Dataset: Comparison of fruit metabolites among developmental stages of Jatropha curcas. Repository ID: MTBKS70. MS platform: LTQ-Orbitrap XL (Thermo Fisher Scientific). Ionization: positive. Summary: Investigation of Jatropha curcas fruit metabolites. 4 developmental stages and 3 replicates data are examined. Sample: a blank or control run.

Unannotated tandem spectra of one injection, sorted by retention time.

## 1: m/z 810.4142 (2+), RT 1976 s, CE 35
665.8519	62
666.4937	83
679.7840	233
680.5099	323
681.4785	43
722.6091	135
736.6336	999
737.6318	202
788.1189	149
793.8342	51
801.3840	58
802.0953	242
1065.3895	80
1066.5016	55
1164.4596	184
1165.4982	111
1166.5171	45
1221.5255	65
1222.5302	49

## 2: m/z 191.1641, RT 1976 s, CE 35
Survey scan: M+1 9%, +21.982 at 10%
59.0533	309
100.9501	64
109.0840	86
114.9529	999
117.1024	57
123.1054	45
131.1657	57
133.0786	55
135.1629	209
147.1270	60
149.0025	456
150.0480	177
152.1079	41
163.1597	173
172.9895	762
178.8013	61
181.9616	302

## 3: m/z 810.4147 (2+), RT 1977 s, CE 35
666.1688	129
679.7965	271
680.4854	279
722.6591	120
736.5755	999
737.5602	224
787.8769	128
788.6185	78
793.2314	43
801.9708	121
994.4523	44
1065.4016	69
1066.4111	53
1164.4088	171
1165.4332	115
1221.4996	74
1222.5485	44

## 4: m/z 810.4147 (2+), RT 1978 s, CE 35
665.7559	43
666.3866	67
680.0749	443
681.0356	104
722.6534	109
736.6194	999
737.6244	198
787.8339	89
788.6375	88
793.1625	64
801.7808	243
802.5115	59
1065.3988	69
1066.4456	40
1164.4799	167
1165.5730	112
1221.3943	63
1222.5250	55

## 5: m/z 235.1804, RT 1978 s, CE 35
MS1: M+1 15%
86.0664	999
87.0221	66
166.0655	150

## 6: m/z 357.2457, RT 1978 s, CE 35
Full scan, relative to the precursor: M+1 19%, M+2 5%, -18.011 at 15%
321.2393	115
339.2020	999

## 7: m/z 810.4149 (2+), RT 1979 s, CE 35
665.9168	78
666.6134	60
679.7593	271
680.5576	296
722.6220	118
727.7061	44
736.6064	999
737.6159	154
788.1074	146
793.1682	42
801.7795	140
1065.4014	70
1066.4958	50
1164.5225	196
1165.5396	111
1166.4833	42
1221.4651	76
1222.5646	60

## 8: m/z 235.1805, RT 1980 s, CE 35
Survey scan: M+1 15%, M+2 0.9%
86.0643	999
87.0705	62
166.0882	150

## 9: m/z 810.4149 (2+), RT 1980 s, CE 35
666.0771	122
679.7620	241
680.5532	300
681.4975	43
722.3506	84
723.0982	63
736.5600	999
737.5405	236
787.9975	139
789.0611	58
793.1601	42
801.9080	357
1065.3762	84
1164.4492	152
1165.5057	122
1166.4908	50
1221.5924	72
1222.4963	43

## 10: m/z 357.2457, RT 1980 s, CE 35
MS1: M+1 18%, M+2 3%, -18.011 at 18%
321.2057	109
339.1658	999

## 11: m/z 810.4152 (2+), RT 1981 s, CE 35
665.7899	87
666.6335	67
679.7840	278
680.5263	340
722.3615	90
723.1418	68
728.1407	49
736.5711	999
737.5009	216
788.0687	171
793.2144	66
801.9138	144
1065.3898	78
1066.4122	58
1164.4589	200
1165.4595	119
1221.4315	71
1222.5358	46

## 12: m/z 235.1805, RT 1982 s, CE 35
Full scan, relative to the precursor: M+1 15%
86.0424	999
87.0858	62
166.0509	145

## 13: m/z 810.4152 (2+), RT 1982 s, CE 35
308.2100	52
456.2704	41
665.7631	104
666.5311	139
679.8029	413
680.4175	355
681.1494	160
722.6110	172
723.4926	53
728.6121	46
736.3600	947
737.0665	999
737.9333	116
788.1077	271
789.1171	69
792.6381	43
793.4964	73
794.1420	45
801.8107	428
802.5230	128
994.3916	67
1065.3506	150
1066.4404	78
1164.4707	321
1165.4980	178
1166.4358	65
1221.4895	130
1222.5592	81

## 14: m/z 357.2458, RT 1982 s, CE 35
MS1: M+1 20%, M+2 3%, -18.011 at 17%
321.1746	112
339.1797	999

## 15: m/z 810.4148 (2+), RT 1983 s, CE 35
666.0615	105
679.8233	277
680.4798	317
722.5729	119
723.5990	46
736.6047	999
737.6236	174
787.8315	91
788.6286	87
793.2043	54
801.9745	135
1065.4399	74
1066.4639	47
1164.4442	186
1165.4589	101
1166.4717	43
1221.4797	83
1222.4958	46

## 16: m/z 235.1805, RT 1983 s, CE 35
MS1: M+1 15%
86.0324	999
87.0706	64
166.1136	151

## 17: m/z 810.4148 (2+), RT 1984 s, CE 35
665.7718	46
680.0053	482
681.0223	96
722.3360	77
722.9626	61
723.5956	45
736.5572	999
737.5579	225
787.8598	87
788.6166	102
793.0648	46
801.7962	249
802.4805	86
994.4033	46
1065.4480	84
1066.4677	55
1164.5270	187
1165.4963	98
1166.4331	42
1221.7889	59
1222.5854	61

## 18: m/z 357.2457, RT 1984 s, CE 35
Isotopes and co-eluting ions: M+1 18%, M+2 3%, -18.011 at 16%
321.1814	99
339.1980	999

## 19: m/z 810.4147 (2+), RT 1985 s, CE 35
308.2599	49
665.8294	116
666.6132	104
680.0934	829
681.1620	139
722.6253	204
723.6336	48
728.3176	55
736.3787	978
737.1313	999
788.0593	259
788.9210	48
792.8427	42
793.5800	102
801.8869	228
994.3339	64
1065.4493	138
1066.4561	59
1164.4336	302
1165.5344	181
1166.5737	57
1221.4666	133
1222.5582	100

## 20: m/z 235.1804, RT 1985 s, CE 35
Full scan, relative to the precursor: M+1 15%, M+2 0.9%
86.0745	999
87.0696	61
166.0961	149

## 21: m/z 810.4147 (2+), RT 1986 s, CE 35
456.2164	53
666.0801	171
679.8731	501
680.5978	450
722.6147	192
723.5322	60
727.6889	46
736.3718	999
737.0563	842
738.1203	73
787.9073	191
788.6045	134
793.4109	74
801.7520	456
802.5228	146
994.4337	65
1065.4154	112
1066.5242	61
1164.4414	266
1165.5286	176
1166.5486	51
1221.5668	108
1222.5392	89

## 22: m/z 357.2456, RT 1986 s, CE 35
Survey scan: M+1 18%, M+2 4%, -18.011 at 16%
321.3087	111
339.1891	999

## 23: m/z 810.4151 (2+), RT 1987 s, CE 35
308.2198	44
666.0785	206
680.0875	790
681.0872	179
722.4099	104
723.0762	138
728.1867	55
736.3011	812
737.0985	999
788.0948	261
789.0809	64
792.8174	58
793.5658	62
801.4675	90
802.0915	165
994.3801	48
1065.4530	130
1066.5095	86
1164.4769	334
1165.5488	199
1166.5583	66
1221.4758	128
1222.5275	85

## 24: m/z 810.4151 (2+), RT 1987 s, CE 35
666.0546	101
680.0857	434
681.0781	108
722.6104	103
736.6128	999
737.5955	171
787.8055	90
788.4239	81
793.5378	46
801.8246	254
802.5485	61
1065.3826	82
1164.4893	158
1165.5000	114
1221.4624	71
1222.5121	54

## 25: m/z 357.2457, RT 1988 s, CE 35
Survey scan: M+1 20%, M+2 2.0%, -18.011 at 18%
321.2357	107
339.1329	999

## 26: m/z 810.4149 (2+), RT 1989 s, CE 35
308.2219	51
456.2700	47
666.0724	197
667.1426	42
680.0734	801
681.1134	176
722.3144	105
722.9599	113
727.8143	60
736.3562	999
737.0926	827
738.1208	56
787.8728	157
788.5743	146
793.4484	126
801.8821	250
994.4412	75
1065.4238	150
1066.4253	75
1164.4376	297
1165.4614	185
1166.5874	70
1221.5327	158
1222.6157	68

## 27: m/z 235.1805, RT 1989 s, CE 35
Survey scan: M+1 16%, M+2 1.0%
86.0447	999
87.0750	67
166.0698	129

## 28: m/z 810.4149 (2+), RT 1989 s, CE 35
666.1249	131
667.0425	42
679.8237	284
680.4910	275
681.5479	42
722.6905	122
736.5893	999
737.5403	230
788.0959	156
789.1066	42
801.7361	301
802.5283	62
994.5547	52
1065.4352	89
1066.4954	53
1164.4910	161
1165.5569	104
1221.5358	60

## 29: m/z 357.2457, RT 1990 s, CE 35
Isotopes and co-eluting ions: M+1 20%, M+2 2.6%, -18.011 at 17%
321.2417	110
339.2015	999

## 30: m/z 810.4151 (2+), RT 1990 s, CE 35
308.2018	41
666.0460	236
666.8980	44
680.0643	873
680.9217	153
681.5427	45
722.6432	223
727.7148	65
736.3138	914
737.0138	999
738.0353	66
788.1401	282
789.1266	68
793.6282	89
801.8893	214
994.3482	75
995.3743	56
1065.4639	131
1066.5175	62
1164.4395	324
1165.5146	159
1166.5010	86
1221.4974	122
1222.6162	84

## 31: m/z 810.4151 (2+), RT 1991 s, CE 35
665.8105	60
666.6174	69
680.0224	457
681.0109	111
722.6961	127
736.6031	999
737.5740	149
787.7643	86
788.3683	68
788.9787	43
801.7770	270
802.5500	60
1065.4657	65
1164.4456	152
1165.4675	101
1166.5474	44
1221.4860	68

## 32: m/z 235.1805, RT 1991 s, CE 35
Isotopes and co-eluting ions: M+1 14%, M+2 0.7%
86.0649	999
166.0699	157

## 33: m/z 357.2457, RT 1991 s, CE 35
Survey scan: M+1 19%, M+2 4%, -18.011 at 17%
321.2639	93
339.1635	999

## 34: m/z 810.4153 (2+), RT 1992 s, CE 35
666.2991	152
679.7811	270
680.5126	286
722.3497	66
723.0776	88
736.6041	999
737.5423	180
787.7487	96
788.5032	96
793.2048	80
801.7220	132
994.3951	51
1065.4559	78
1164.4631	200
1165.4865	104
1166.5378	42
1221.4308	72
1222.5493	51

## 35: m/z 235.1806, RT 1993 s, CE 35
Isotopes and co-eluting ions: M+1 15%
86.0537	999
87.0461	56
166.0758	123

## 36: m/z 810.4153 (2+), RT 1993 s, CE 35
456.2075	41
665.8857	90
666.5806	90
679.8574	477
680.6382	457
722.6286	199
727.6539	47
736.3397	984
737.0706	999
738.0676	84
787.7982	122
788.5300	175
793.2896	48
794.1846	72
801.7444	399
802.5123	152
994.3454	70
1065.3669	114
1066.4846	57
1164.4629	307
1165.5151	181
1166.4902	59
1221.4797	94
1222.5188	78

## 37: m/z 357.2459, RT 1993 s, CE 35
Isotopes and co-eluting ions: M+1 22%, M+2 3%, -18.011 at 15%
321.2652	106
339.1475	999

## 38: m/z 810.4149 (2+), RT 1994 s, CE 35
666.1074	137
679.8234	295
680.5140	322
722.3971	96
723.0656	46
727.6462	44
736.5552	999
737.5065	196
788.1115	181
789.0096	49
793.1461	59
794.0977	43
801.7537	166
994.4080	42
1065.4524	112
1066.4766	49
1164.5477	188
1165.4653	127
1221.4937	86
1222.4969	57

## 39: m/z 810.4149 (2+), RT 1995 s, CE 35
666.0833	111
680.0559	464
681.0503	80
722.3998	73
723.0616	84
736.6198	999
737.5317	181
787.8074	122
788.4113	76
793.4670	72
801.3882	63
802.0385	274
1065.5132	64
1164.4120	165
1165.5118	146
1166.5059	46
1221.5330	74
1222.6018	42

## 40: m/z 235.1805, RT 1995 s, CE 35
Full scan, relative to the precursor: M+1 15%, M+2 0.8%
86.0861	999
87.1149	57
166.0639	138
